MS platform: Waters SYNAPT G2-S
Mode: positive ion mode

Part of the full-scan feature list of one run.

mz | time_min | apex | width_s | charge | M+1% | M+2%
485.205 | 12.17 | 4.8e2 | 7 | - | - | -
533.220 | 12.17 | 4.7e2 | 5 | - | - | -
631.271 | 12.17 | 6.2e2 | 3 | - | - | -
621.289 | 12.17 | 4.6e2 | 2 | - | - | -
573.228 | 12.18 | 5.0e2 | 8 | - | - | -
760.198 | 12.18 | 4.9e2 | 2 | - | - | -
524.212 | 12.18 | 4.7e2 | 2 | - | - | -
648.280 | 12.18 | 6.0e2 | 9 | - | - | -
908.248 | 12.19 | 6.8e2 | 4 | - | - | -
409.176 | 12.19 | 8.4e2 | 8 | - | - | -
564.262 | 12.19 | 6.3e2 | 10 | - | - | -
741.300 | 12.19 | 4.6e2 | 7 | - | - | -
378.157 | 12.19 | 4.5e2 | 6 | - | - | -
422.189 | 12.20 | 6.4e2 | 11 | - | - | -
560.238 | 12.20 | 4.9e2 | 10 | - | - | -
687.190 | 12.21 | 5.0e2 | 3 | - | - | -
489.204 | 12.21 | 4.8e2 | 11 | - | - | -
324.145 | 12.21 | 6.9e2 | 2 | - | - | -
416.154 | 12.21 | 4.9e2 | 3 | - | - | -
505.228 | 12.22 | 5.7e2 | 4 | - | - | -
631.279 | 12.22 | 5.0e2 | 4 | - | - | -
275.103 | 12.22 | 4.8e2 | 4 | - | - | -
906.245 | 12.22 | 8.9e2 | 13 | - | - | -
515.526 | 12.22 | 7.1e2 | 2 | 1 | 33 | -
351.151 | 12.22 | 6.9e2 | 12 | - | - | -
434.192 | 12.22 | 5.4e2 | 17 | - | - | -
578.247 | 12.22 | 4.9e2 | 13 | - | - | -
277.115 | 12.22 | 4.6e2 | 4 | - | - | -
510.250 | 12.22 | 4.6e2 | 4 | - | - | -
462.184 | 12.23 | 7.0e2 | 17 | - | - | -
557.217 | 12.23 | 6.7e2 | 3 | - | - | -
523.237 | 12.23 | 5.9e2 | 3 | - | - | -
575.230 | 12.23 | 4.6e2 | 5 | - | - | -
471.174 | 12.23 | 5.5e2 | 5 | - | - | -
551.249 | 12.23 | 4.6e2 | 12 | - | - | -
502.193 | 12.23 | 4.5e2 | 6 | - | - | -
480.209 | 12.23 | 4.6e2 | 3 | - | - | -
374.139 | 12.23 | 4.5e2 | 9 | - | - | -
445.175 | 12.24 | 4.6e2 | 2 | - | - | -
643.271 | 12.24 | 5.8e2 | 2 | - | - | -
409.181 | 12.24 | 5.4e2 | 7 | - | - | -
573.233 | 12.24 | 5.0e2 | 3 | - | - | -
435.175 | 12.25 | 7.5e2 | 7 | - | - | -
183.082 | 12.25 | 4.5e2 | 11 | - | - | -
612.173 | 12.25 | 4.4e2 | 22 | - | - | -
520.234 | 12.26 | 4.7e2 | 2 | - | - | -
400.136 | 12.26 | 6.8e2 | 7 | - | - | -
480.214 | 12.26 | 5.4e2 | 5 | - | - | -
449.199 | 12.26 | 4.6e2 | 5 | - | - | -
324.140 | 12.26 | 4.6e2 | 5 | - | - | -
489.184 | 12.27 | 5.7e2 | 13 | - | - | -
328.117 | 12.27 | 5.2e2 | 13 | - | - | -
595.255 | 12.27 | 4.6e2 | 13 | - | - | -
303.103 | 12.27 | 4.3e2 | 9 | - | - | -
230.245 | 12.31 | 5.3e2 | 6 | - | - | -
375.096 | 12.31 | 5.0e2 | 5 | - | - | -
730.273 | 12.31 | 4.6e2 | 7 | - | - | -
433.157 | 12.31 | 7.6e2 | 4 | - | - | -
364.136 | 12.31 | 7.3e2 | 8 | - | - | -
258.275 | 12.31 | 5.1e2 | 9 | - | - | -
714.305 | 12.31 | 4.4e2 | 3 | - | - | -
397.137 | 12.32 | 5.5e2 | 2 | - | - | -
489.200 | 12.32 | 5.1e2 | 4 | - | - | -
599.234 | 12.32 | 4.6e2 | 7 | - | - | -
714.299 | 12.32 | 7.2e2 | 11 | - | - | -
675.311 | 12.32 | 5.9e2 | 9 | - | - | -
503.211 | 12.32 | 5.1e2 | 8 | - | - | -
309.004 | 12.32 | 4.4e2 | 15 | - | - | -
604.277 | 12.32 | 6.6e2 | 2 | - | - | -
485.199 | 12.32 | 6.0e2 | 17 | - | - | -
378.161 | 12.33 | 5.4e2 | 1 | - | - | -
533.229 | 12.33 | 5.1e2 | 2 | - | - | -
772.345 | 12.33 | 6.1e2 | 2 | 1 | 49 | -
486.186 | 12.33 | 6.0e2 | 7 | - | - | -
361.135 | 12.33 | 4.7e2 | 8 | - | - | -
330.099 | 12.33 | 4.5e2 | 7 | - | - | -
329.108 | 12.34 | 4.8e2 | 2 | - | - | -
556.235 | 12.34 | 7.3e2 | 16 | - | - | -
474.184 | 12.34 | 4.5e2 | 2 | - | - | -
480.209 | 12.34 | 8.0e2 | 1 | - | - | -
326.373 | 12.34 | 6.7e2 | 9 | - | - | -
631.260 | 12.34 | 5.2e2 | 12 | - | - | -
111.091 | 12.34 | 5.1e2 | 7 | - | - | -
368.176 | 12.34 | 4.8e2 | 9 | - | - | -
400.142 | 12.34 | 4.4e2 | 2 | - | - | -
621.282 | 12.35 | 6.0e2 | 10 | - | - | -
507.213 | 12.35 | 5.5e2 | 3 | - | - | -
324.145 | 12.35 | 8.4e2 | 2 | - | - | -
631.270 | 12.35 | 5.7e2 | 5 | - | - | -
647.297 | 12.35 | 5.4e2 | 8 | - | - | -
286.306 | 12.36 | 7.3e2 | 1 | - | - | -
485.201 | 12.36 | 5.4e2 | 10 | - | - | -
486.178 | 12.36 | 5.0e2 | 1 | - | - | -
687.289 | 12.36 | 4.3e2 | 6 | - | - | -
242.921 | 12.36 | 5.1e2 | 1 | - | - | -
502.195 | 12.36 | 4.9e2 | 7 | - | - | -
275.091 | 12.36 | 5.8e2 | 5 | - | - | -
184.071 | 12.36 | 5.7e2 | 5 | - | - | -
487.499 | 12.37 | 7.6e2 | 4 | - | - | -
242.282 | 12.37 | 5.2e2 | 3 | - | - | -
270.140 | 12.37 | 5.8e2 | 5 | - | - | -
341.176 | 12.37 | 4.7e2 | 5 | - | - | -
324.148 | 12.38 | 7.8e2 | 2 | - | - | -
613.248 | 12.39 | 9.0e2 | 2 | - | - | -
480.212 | 12.39 | 6.4e2 | 17 | - | - | -
659.235 | 12.39 | 5.9e2 | 7 | - | - | -
418.149 | 12.39 | 5.1e2 | 4 | - | - | -
741.301 | 12.39 | 6.3e2 | 2 | - | - | -
241.268 | 12.39 | 6.2e2 | 1 | - | - | -
462.203 | 12.39 | 5.3e2 | 4 | - | - | -
594.276 | 12.39 | 5.0e2 | 3 | - | - | -
560.231 | 12.39 | 4.9e2 | 5 | - | - | -
615.202 | 12.39 | 4.8e2 | 11 | - | - | -
573.227 | 12.39 | 4.6e2 | 6 | - | - | -
536.158 | 12.39 | 4.3e2 | 17 | - | - | -
906.248 | 12.40 | 6.9e2 | 7 | - | - | -
471.176 | 12.40 | 5.9e2 | 3 | - | - | -
452.202 | 12.40 | 5.8e2 | 5 | - | - | -
453.189 | 12.40 | 5.0e2 | 4 | - | - | -
558.225 | 12.40 | 4.4e2 | 4 | - | - | -
564.263 | 12.40 | 6.6e2 | 4 | - | - | -
834.239 | 12.40 | 5.6e2 | 1 | - | - | -
374.140 | 12.40 | 4.5e2 | 9 | - | - | -
556.229 | 12.41 | 5.9e2 | 6 | - | - | -
329.100 | 12.41 | 8.7e2 | 7 | - | - | -
252.119 | 12.41 | 6.6e2 | 2 | - | - | -
557.226 | 12.41 | 5.5e2 | 6 | - | - | -
686.185 | 12.41 | 4.8e2 | 5 | - | - | -
702.310 | 12.41 | 4.7e2 | 7 | - | - | -
589.204 | 12.41 | 4.5e2 | 5 | - | - | -
551.249 | 12.41 | 4.5e2 | 5 | - | - | -
604.265 | 12.42 | 4.8e2 | 5 | - | - | -
832.234 | 12.43 | 9.0e2 | 3 | - | - | -
416.154 | 12.43 | 7.2e2 | 4 | - | - | -
453.181 | 12.43 | 5.3e2 | 5 | - | - | -
489.193 | 12.43 | 5.3e2 | 3 | - | - | -
701.315 | 12.43 | 5.2e2 | 3 | - | - | -
659.242 | 12.43 | 5.1e2 | 3 | - | - | -
416.148 | 12.46 | 8.3e2 | 8 | - | - | -
533.225 | 12.46 | 5.8e2 | 9 | - | - | -
616.255 | 12.46 | 4.8e2 | 15 | - | - | -
702.299 | 12.47 | 4.9e2 | 4 | - | - | -
907.246 | 12.48 | 6.5e2 | 14 | - | - | -
489.184 | 12.48 | 6.2e2 | 4 | - | - | -
631.276 | 12.48 | 4.4e2 | 6 | - | - | -
329.110 | 12.48 | 5.6e2 | 2 | - | - | -
439.211 | 12.48 | 5.0e2 | 4 | - | - | -
686.237 | 12.48 | 5.0e2 | 2 | - | - | -
433.164 | 12.49 | 5.3e2 | 1 | - | - | -
834.236 | 12.49 | 7.6e2 | 4 | - | - | -
476.197 | 12.49 | 4.7e2 | 5 | - | - | -
505.226 | 12.50 | 6.0e2 | 11 | - | - | -
351.150 | 12.50 | 5.2e2 | 6 | - | - | -
326.374 | 12.50 | 5.6e2 | 11 | - | - | -
452.204 | 12.50 | 5.4e2 | 4 | - | - | -
506.219 | 12.50 | 5.3e2 | 5 | - | - | -
296.290 | 12.50 | 4.6e2 | 13 | - | - | -
595.251 | 12.50 | 4.4e2 | 4 | - | - | -
643.275 | 12.51 | 5.2e2 | 6 | - | - | -
416.151 | 12.52 | 5.1e2 | 9 | - | - | -
551.251 | 12.52 | 6.9e2 | 14 | - | - | -
347.129 | 12.55 | 4.3e2 | 7 | - | - | -
485.203 | 12.55 | 6.2e2 | 4 | - | - | -
361.136 | 12.55 | 5.0e2 | 9 | - | - | -
453.181 | 12.55 | 4.8e2 | 4 | - | - | -
550.239 | 12.56 | 8.7e2 | 2 | - | - | -
324.148 | 12.56 | 8.2e2 | 6 | - | - | -
452.196 | 12.57 | 5.5e2 | 5 | - | - | -
445.178 | 12.57 | 4.4e2 | 10 | - | - | -
906.253 | 12.57 | 5.7e2 | 5 | - | - | -
715.306 | 12.57 | 5.0e2 | 5 | - | - | -
528.193 | 12.57 | 4.8e2 | 11 | - | - | -
631.257 | 12.57 | 4.7e2 | 3 | - | - | -
230.244 | 12.57 | 4.4e2 | 5 | - | - | -
524.219 | 12.58 | 7.5e2 | 9 | - | - | -
505.231 | 12.58 | 6.6e2 | 5 | - | - | -
564.259 | 12.58 | 4.7e2 | 3 | - | - | -
718.339 | 12.58 | 4.5e2 | 3 | - | - | -
356.111 | 12.58 | 6.6e2 | 10 | - | - | -
575.287 | 12.58 | 5.5e2 | 5 | - | - | -
523.236 | 12.58 | 4.6e2 | 15 | - | - | -
352.211 | 12.58 | 4.6e2 | 2 | - | - | -
746.352 | 12.58 | 4.5e2 | 5 | - | - | -
184.990 | 12.58 | 4.4e2 | 8 | - | - | -
685.197 | 12.58 | 8.1e2 | 2 | - | - | -
573.232 | 12.58 | 6.2e2 | 5 | - | - | -
537.262 | 12.58 | 5.6e2 | 3 | - | - | -
752.221 | 12.58 | 5.3e2 | 3 | - | - | -
485.196 | 12.58 | 5.2e2 | 3 | - | - | -
449.195 | 12.58 | 4.5e2 | 5 | - | - | -
503.211 | 12.60 | 4.7e2 | 5 | - | - | -
474.181 | 12.60 | 4.5e2 | 12 | - | - | -
741.295 | 12.60 | 4.5e2 | 10 | - | - | -
378.160 | 12.60 | 5.5e2 | 16 | - | - | -
214.248 | 12.60 | 4.7e2 | 2 | - | - | -
199.105 | 12.61 | 8.9e2 | 11 | - | - | -
613.245 | 12.61 | 5.4e2 | 4 | - | - | -
480.217 | 12.61 | 4.6e2 | 3 | - | - | -
909.242 | 12.61 | 4.5e2 | 2 | - | - | -
575.237 | 12.61 | 5.4e2 | 3 | - | - | -
